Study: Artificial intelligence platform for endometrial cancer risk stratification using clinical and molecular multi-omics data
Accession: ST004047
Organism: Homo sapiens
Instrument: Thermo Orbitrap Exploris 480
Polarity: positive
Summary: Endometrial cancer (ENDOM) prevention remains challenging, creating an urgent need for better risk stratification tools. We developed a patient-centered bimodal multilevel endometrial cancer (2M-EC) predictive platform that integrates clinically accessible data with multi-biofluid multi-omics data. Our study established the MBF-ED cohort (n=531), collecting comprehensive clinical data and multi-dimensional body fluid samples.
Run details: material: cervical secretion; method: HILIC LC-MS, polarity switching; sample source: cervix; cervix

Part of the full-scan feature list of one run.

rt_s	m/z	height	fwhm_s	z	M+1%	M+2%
428	976.666	7.4e5	8	-	-	-
428	279.056	6.7e5	11	-	-	-
428	711.757	5.0e5	8	-	-	-
428	780.770	4.7e5	5	-	-	-
429	486.838	2.0e6	19	-	-	-
429	290.884	5.2e5	21	-	-	-
429	356.856	4.4e5	15	-	-	-
429	341.266	3.5e5	7	-	-	-
430	472.288	7.9e5	11	-	-	-
431	112.087	2.7e6	29	-	-	-
431	95.060	1.3e6	23	-	-	-
433	370.052	3.2e5	5	-	-	-
435	348.070	9.6e5	16	-	-	-
435	173.103	3.9e5	28	-	-	-
436	194.139	3.2e5	7	-	-	-
437	405.009	4.9e5	4	-	-	-
437	633.008	4.1e5	3	-	-	-
437	426.991	5.9e5	5	-	-	-
437	611.026	4.5e5	5	-	-	-
440	237.997	5.0e5	5	-	-	-
440	249.120	3.3e5	7	-	-	-
440	550.127	1.1e6	10	1	27	-
440	213.123	8.1e5	11	-	-	-
440	590.120	7.4e5	9	-	-	-
440	612.101	3.9e5	6	-	-	-
441	212.043	2.8e6	6	-	-	-
441	465.245	7.7e5	7	-	-	-
441	216.015	7.2e5	7	-	-	-
441	702.207	4.0e5	6	-	-	-
441	164.930	3.8e5	8	-	-	-
441	136.048	3.7e5	6	-	-	-
441	259.979	3.6e5	5	-	-	-
443	293.098	2.8e6	6	1	11	-
443	359.044	8.4e5	6	-	-	-
443	403.008	6.8e5	4	-	-	-
443	381.026	5.8e5	6	-	-	-
443	100.076	3.8e5	107	-	-	-
443	315.080	3.0e6	5	1	14	-
443	337.062	1.2e6	6	-	-	-
443	331.045	1.2e6	6	-	-	-
443	353.026	7.3e5	5	-	-	-
443	225.207	5.0e5	77	-	-	-
443	686.099	4.6e5	5	-	-	-
443	282.120	3.5e5	49	-	-	-
444	664.116	2.0e6	6	1	24	-
444	70.065	1.1e6	103	-	-	-
444	274.188	4.8e5	22	-	-	-
444	564.050	4.4e5	5	-	-	-
444	586.032	4.3e5	6	-	-	-
444	375.008	4.2e5	4	-	-	-
445	123.055	1.9e6	13	-	-	-
445	253.109	1.4e6	73	-	-	-
445	129.066	8.8e5	87	-	-	-
445	229.118	7.5e5	8	-	-	-
445	178.059	4.2e5	49	-	-	-
445	446.236	3.6e5	5	-	-	-
445	552.190	3.5e5	15	-	-	-
445	276.167	1.3e6	9	-	-	-
446	596.770	1.4e6	8	2	57	-
446	585.779	8.9e5	8	2	54	-
446	71.060	5.7e5	76	-	-	-
447	268.138	4.0e5	9	-	-	-
449	687.195	2.6e6	11	1	27	-
449	345.071	3.1e5	12	-	-	-
450	262.151	1.5e6	9	-	-	-
450	248.161	6.1e5	9	-	-	-
450	377.178	3.1e5	4	-	-	-
451	489.114	1.0e6	5	-	-	-
451	656.144	3.4e5	4	-	-	-
451	317.193	4.4e5	9	-	-	-
451	450.127	4.0e5	5	-	-	-
451	290.146	3.7e5	7	-	-	-
452	310.176	1.3e6	9	-	-	-
452	285.229	6.0e5	19	-	-	-
452	383.240	5.0e5	7	-	-	-
452	511.096	4.7e5	5	-	-	-
452	112.051	3.7e5	32	-	-	-
452	289.162	3.3e5	7	-	-	-
453	593.781	4.8e5	6	2	64	-
454	582.790	3.8e5	5	-	-	-
455	528.266	9.8e5	5	2	68	-
455	539.257	6.9e5	5	2	63	-
456	517.275	1.2e6	5	2	61	-
457	136.062	3.9e6	84	-	-	-
457	551.778	2.1e6	6	2	55	-
457	432.220	1.8e6	8	-	-	-
457	303.178	1.5e6	9	-	-	-
457	656.200	5.4e5	12	-	-	-
457	304.162	2.2e6	11	-	-	-
457	562.769	7.1e5	7	2	63	-
457	428.037	3.4e5	29	-	-	-
459	85.076	5.7e5	96	-	-	-
459	438.234	4.5e5	9	-	-	-
459	374.214	3.5e5	9	-	-	-
459	603.261	3.1e5	3	-	-	-
463	405.209	7.4e5	7	-	-	-
463	322.077	3.5e5	5	-	-	-
463	344.059	1.3e6	5	-	-	-
463	366.041	4.2e5	5	-	-	-
463	388.022	3.1e5	4	-	-	-
464	132.077	2.9e6	3	-	-	-
464	162.112	2.8e6	3	-	-	-
464	204.123	2.1e6	3	-	-	-
464	127.098	1.6e6	96	-	-	-
464	144.102	6.8e5	3	-	-	-
464	261.131	3.2e5	39	-	-	-
465	806.740	4.2e5	5	-	-	-
465	375.199	4.6e5	6	-	-	-
466	600.468	6.3e5	9	-	-	-
466	644.494	6.3e5	7	-	-	-
466	732.547	4.8e5	9	-	-	-
466	820.598	3.3e5	7	-	-	-
466	391.193	3.2e5	6	-	-	-
466	240.132	3.1e5	7	-	-	-
467	304.300	3.6e6	8	-	-	-
467	318.240	6.5e5	7	-	-	-
467	320.256	6.3e5	9	-	-	-
467	556.442	6.0e5	7	-	-	-
467	512.416	4.7e5	11	-	-	-
467	573.263	4.4e5	5	-	-	-
467	311.269	3.2e5	15	-	-	-
467	467.741	8.3e5	6	2	60	-
468	218.150	2.0e6	11	1	11	-
469	253.082	7.3e5	13	-	-	-
469	688.520	6.2e5	7	-	-	-
469	533.083	5.6e5	11	-	-	-
469	442.145	5.1e5	7	-	-	-
469	568.184	5.0e5	8	-	-	-
469	496.340	4.6e5	11	-	-	-
469	234.087	3.9e5	18	-	-	-
469	420.163	3.8e5	7	-	-	-
469	429.319	3.2e5	7	-	-	-
469	129.102	3.1e5	28	-	-	-
469	232.141	2.0e6	13	-	-	-
469	280.092	4.4e5	17	-	-	-
470	543.132	4.1e6	7	1	22	9
470	85.029	1.5e6	9	-	-	-
470	549.140	8.9e5	11	-	-	-
470	703.227	7.4e5	7	-	-	-
470	472.180	6.5e5	8	-	-	-
470	451.080	5.9e5	10	-	-	-
470	267.046	4.6e5	11	-	-	-
470	687.369	3.8e5	3	-	-	-
470	494.162	3.5e5	9	-	-	-
470	298.137	3.4e5	7	-	-	-
471	276.156	1.8e6	7	-	-	-
471	429.098	1.8e6	9	1	20	-
471	522.203	9.5e5	10	-	-	-
471	511.101	6.0e5	10	-	-	-
471	407.116	5.6e5	8	-	-	-
471	325.113	5.6e5	9	-	-	-
471	669.360	5.2e5	5	-	-	-
471	312.178	5.1e5	9	-	-	-
471	609.161	4.2e5	8	-	-	-
471	359.124	4.2e5	76	-	-	-
471	174.087	1.0e6	85	-	-	-
471	258.145	6.8e5	9	-	-	-
471	669.610	6.6e5	3	-	-	-
471	97.028	6.6e5	11	-	-	-
471	99.092	5.4e5	106	-	-	-
472	255.218	4.6e5	26	-	-	-
472	487.166	4.0e5	9	-	-	-
472	669.108	3.9e5	5	-	-	-
473	275.172	1.3e6	8	-	-	-
473	297.153	6.2e5	9	-	-	-
473	584.133	5.9e5	5	-	-	-
473	866.399	9.1e5	7	1	47	-
474	131.081	4.2e5	96	-	-	-
475	289.162	5.8e5	9	-	-	-
475	360.199	3.3e5	14	-	-	-
475	413.214	4.2e5	7	-	-	-
475	361.183	3.4e5	7	-	-	-
476	547.284	4.8e5	7	-	-	-
476	386.215	3.2e5	9	-	-	-
477	688.520	1.1e6	5	-	-	-
477	595.294	5.8e5	7	2	49	-
481	812.891	3.8e5	5	-	-	-
482	182.078	3.4e5	42	-	-	-
484	457.169	5.4e5	9	-	-	-
484	207.972	4.5e5	25	-	-	-
484	665.367	3.4e5	5	3	118	-
485	284.172	9.6e5	10	-	-	-
485	621.309	4.8e5	13	1	29	-
485	142.026	4.6e5	33	-	-	-
486	186.912	3.2e5	45	-	-	-
487	128.071	1.2e6	92	-	-	-
487	355.209	3.9e5	9	-	-	-
488	247.094	1.6e6	52	1	16	-
493	639.312	5.5e5	6	-	-	-
493	417.220	3.4e5	14	-	-	-
493	554.257	3.3e5	3	3	83	-
494	613.159	1.9e6	5	1	20	-
494	635.141	6.0e5	5	-	-	-
494	74.097	5.2e5	99	-	-	-
494	409.231	3.6e5	9	-	-	-
495	174.135	1.1e6	17	-	-	-
496	638.810	7.7e5	6	-	-	-
496	741.825	3.1e5	6	-	-	-
496	849.248	8.5e5	11	1	42	-
496	311.269	7.8e5	2	-	-	-
497	616.280	3.1e5	4	-	-	-
498	682.312	1.0e6	5	3	104	-
500	432.886	4.0e5	5	-	-	-
500	818.254	3.5e5	14	-	-	-
500	250.094	3.3e5	17	-	-	-
500	132.077	4.2e6	7	-	-	-
500	104.107	4.0e6	7	-	-	-
500	162.112	3.2e6	7	-	-	-
500	114.066	2.9e6	7	-	-	-
500	204.123	1.6e6	7	-	-	-
500	86.097	8.3e5	29	-	-	-
500	258.110	8.0e5	10	-	-	-
500	144.102	7.5e5	5	-	-	-
500	84.044	6.4e5	28	-	-	-
500	130.050	6.2e5	15	-	-	-
500	280.092	6.2e5	5	-	-	-
500	164.930	5.9e5	72	-	-	-
500	331.045	5.7e5	5	-	-	-
500	90.055	5.1e5	8	-	-	-
500	261.131	3.7e5	5	-	-	-
502	146.982	3.8e5	23	-	-	-
502	433.221	3.2e5	4	-	-	-
502	244.166	1.8e6	17	-	-	-
502	399.145	5.3e5	24	-	-	-
502	403.205	5.0e5	9	-	-	-
503	157.170	4.3e5	33	-	-	-
504	693.317	3.6e5	5	2	62	-
504	682.327	1.4e6	5	2	76	-
504	497.556	5.2e5	3	3	82	-
504	835.862	4.2e5	3	-	-	-
506	206.055	2.4e6	27	-	-	-
506	262.051	9.5e5	27	-	-	-
506	400.225	4.1e5	5	-	-	-
506	222.029	3.8e5	27	-	-	-
507	304.300	2.5e6	3	-	-	-
507	730.239	5.3e5	7	-	-	-
508	185.077	1.5e6	27	1	17	-
508	315.080	1.1e6	49	-	-	-
508	824.388	9.3e5	7	1	38	-
508	846.369	3.1e5	6	-	-	-
509	711.193	4.0e5	7	-	-	-
509	809.168	3.1e5	10	-	-	-
510	705.185	1.3e6	10	1	27	17
510	85.029	9.5e5	8	-	-	-
510	591.151	4.8e5	8	-	-	-
510	302.164	4.1e5	5	-	-	-
510	76.580	3.8e5	9	-	-	-
510	97.029	4.6e5	9	-	-	-
510	960.926	3.6e5	5	-	-	-
511	684.256	5.5e5	7	-	-	-
511	425.233	3.5e5	6	2	65	-
511	357.219	3.2e5	5	-	-	-
515	321.688	8.6e5	6	2	30	-
516	465.259	5.8e5	6	2	55	-
516	689.839	3.3e5	5	-	-	-
516	198.135	3.2e5	14	-	-	-
518	1011.302	4.9e5	6	-	-	-
519	444.269	5.9e5	5	2	49	-
522	830.588	3.3e5	3	-	-	-
525	375.224	7.0e5	6	-	-	-
526	1007.341	5.2e5	5	-	-	-
526	85.029	4.2e5	5	-	-	-
526	923.562	3.5e5	3	-	-	-
526	760.896	3.3e5	5	2	104	-
526	851.263	2.2e6	6	1	35	13
526	921.731	1.8e6	3	-	-	-
526	921.647	1.8e6	3	-	-	-
526	921.563	1.7e6	3	-	-	-
526	1005.524	1.2e6	4	-	-	-
526	1005.342	1.2e6	3	-	-	-
526	921.481	1.1e6	3	3	113	-
526	1005.253	1.1e6	3	-	-	-
526	1101.674	9.4e5	2	-	-	-
526	1001.524	8.2e5	3	-	-	-
526	709.935	8.2e5	3	-	-	-
526	1105.775	7.7e5	3	-	-	-
526	1005.160	7.6e5	3	-	-	-
526	918.148	7.2e5	3	-	-	-
526	1005.432	7.1e5	4	-	-	-
526	1107.974	7.1e5	4	-	-	-
526	918.063	7.0e5	3	3	89	-
526	710.078	6.7e5	2	-	-	-
526	921.398	6.4e5	5	2	137	-
526	1108.072	6.4e5	3	-	-	-
526	993.706	6.2e5	3	-	-	-
526	1103.569	6.0e5	4	-	-	-
526	923.478	5.9e5	3	-	-	-
526	921.979	5.9e5	3	-	-	-
526	1007.521	5.7e5	2	-	-	-
526	1107.776	5.5e5	3	-	-	-
526	1101.577	5.5e5	4	-	-	-
526	923.397	5.4e5	3	-	-	-
526	993.905	5.3e5	4	-	-	-
526	1007.430	4.8e5	3	-	-	-
526	1105.473	4.7e5	6	2	122	-
526	1005.794	4.7e5	3	-	-	-
526	850.675	4.2e5	4	-	-	-
526	1003.521	4.1e5	3	-	-	-
526	919.980	4.0e5	2	-	-	-
526	1105.376	3.9e5	3	2	157	-
526	867.237	3.8e5	5	-	-	-
526	921.314	3.7e5	3	-	-	-
526	1009.432	3.6e5	3	-	-	-
526	328.212	3.6e5	38	-	-	-
526	709.792	3.5e5	2	-	-	-
526	1108.374	3.5e5	3	-	-	-
526	1108.172	3.5e5	5	-	-	-
526	998.104	3.4e5	3	-	-	-
526	1004.070	3.4e5	3	-	-	-
527	828.088	1.1e6	3	2	52	-
527	918.229	8.8e5	3	-	-	-
527	1103.773	8.7e5	3	-	-	-
527	199.069	8.0e5	39	-	-	-
527	827.922	7.2e5	4	3	125	-
527	1106.073	7.2e5	4	-	-	-
527	1005.069	7.0e5	3	-	-	-
527	917.980	6.8e5	3	3	105	-
527	1005.703	6.7e5	3	-	-	-
527	993.506	6.7e5	3	-	-	-
527	1001.614	6.5e5	3	-	-	-
527	1005.615	5.9e5	3	-	-	-
527	1001.433	5.4e5	5	-	-	-
527	1001.706	5.2e5	4	-	-	-
527	1105.676	5.1e5	4	2	107	-
527	1103.870	4.6e5	4	-	-	-
527	850.829	4.5e5	4	-	-	-
527	1106.275	4.5e5	3	-	-	-
527	1101.773	4.4e5	4	-	-	-
527	710.222	4.3e5	4	-	-	-
527	1101.375	4.2e5	4	-	-	-
527	1007.068	4.1e5	3	-	-	-
527	993.305	4.0e5	3	-	-	-
527	1103.973	4.0e5	3	-	-	-
527	923.312	4.0e5	3	3	112	-
527	997.701	3.9e5	2	-	-	-
527	1007.248	3.9e5	4	-	-	-
527	1003.429	3.5e5	4	-	-	-
527	1001.977	3.2e5	5	-	-	-
527	1003.247	3.1e5	3	-	-	-
528	203.150	3.8e6	14	1	8	-
528	918.564	4.2e5	3	-	-	-
528	1001.797	3.6e5	4	-	-	-
528	302.020	6.1e5	16	-	-	-
528	503.770	3.2e5	5	-	-	-
529	177.087	2.8e6	91	-	-	-
529	346.009	1.4e6	19	-	-	-
529	351.178	5.5e5	30	1	20	-
531	242.642	1.2e6	7	2	26	-
531	760.928	3.6e5	7	2	78	-
532	484.277	4.9e5	6	1	27	-
532	387.727	4.8e5	5	-	-	-
534	115.087	5.8e5	26	-	-	-
534	418.908	3.7e5	7	3	44	-
534	1013.317	5.7e5	5	1	41	-
534	132.077	3.9e5	11	-	-	-
536	133.097	6.6e5	12	-	-	-
536	696.136	4.4e5	5	-	-	-
536	695.886	3.8e5	5	-	-	-
539	128.953	3.4e5	21	-	-	-
540	116.071	2.9e6	11	-	-	-
540	968.986	6.1e5	7	2	73	-
540	974.232	4.0e5	3	-	-	-
540	1175.368	3.4e5	4	-	-	-
541	968.736	5.3e5	5	2	122	-
541	952.297	4.5e5	3	-	-	-
541	952.185	3.8e5	5	-	-	-
541	570.804	3.7e5	4	-	-	-
541	857.367	3.2e5	5	-	-	-
542	304.300	7.2e5	3	-	-	-
542	760.403	5.3e5	4	3	125	-
543	349.203	3.9e5	5	-	-	-
543	505.605	3.4e5	5	-	-	-
543	546.806	3.2e5	8	2	76	-
544	757.402	6.1e5	5	2	67	-
545	158.092	3.1e6	23	-	-	-
545	157.108	8.6e5	19	-	-	-
545	177.123	4.2e5	9	-	-	-
545	179.091	3.8e5	16	-	-	-
545	505.270	3.6e5	5	-	-	-
546	197.101	6.9e5	14	-	-	-
546	471.778	4.6e5	9	-	-	-
546	130.097	2.4e6	43	-	-	-
546	219.083	5.2e5	8	-	-	-
546	175.129	4.3e5	23	-	-	-
548	304.300	1.5e6	5	-	-	-
548	97.076	1.1e6	70	-	-	-
549	116.071	3.7e6	9	-	-	-
549	70.065	1.6e6	12	-	-	-
549	176.116	1.3e6	25	-	-	-
549	715.713	3.8e5	5	3	101	-
549	915.700	3.7e5	7	-	-	-
550	111.092	5.0e5	61	-	-	-
550	74.060	4.8e5	68	-	-	-
550	141.102	3.3e5	21	-	-	-
551	915.949	4.5e5	4	2	67	-
552	116.071	2.9e6	16	-	-	-
552	714.559	7.6e5	5	-	-	-
553	84.081	4.3e6	19	1	6	-
553	175.114	1.8e6	25	-	-	-
553	189.135	1.2e6	31	-	-	-
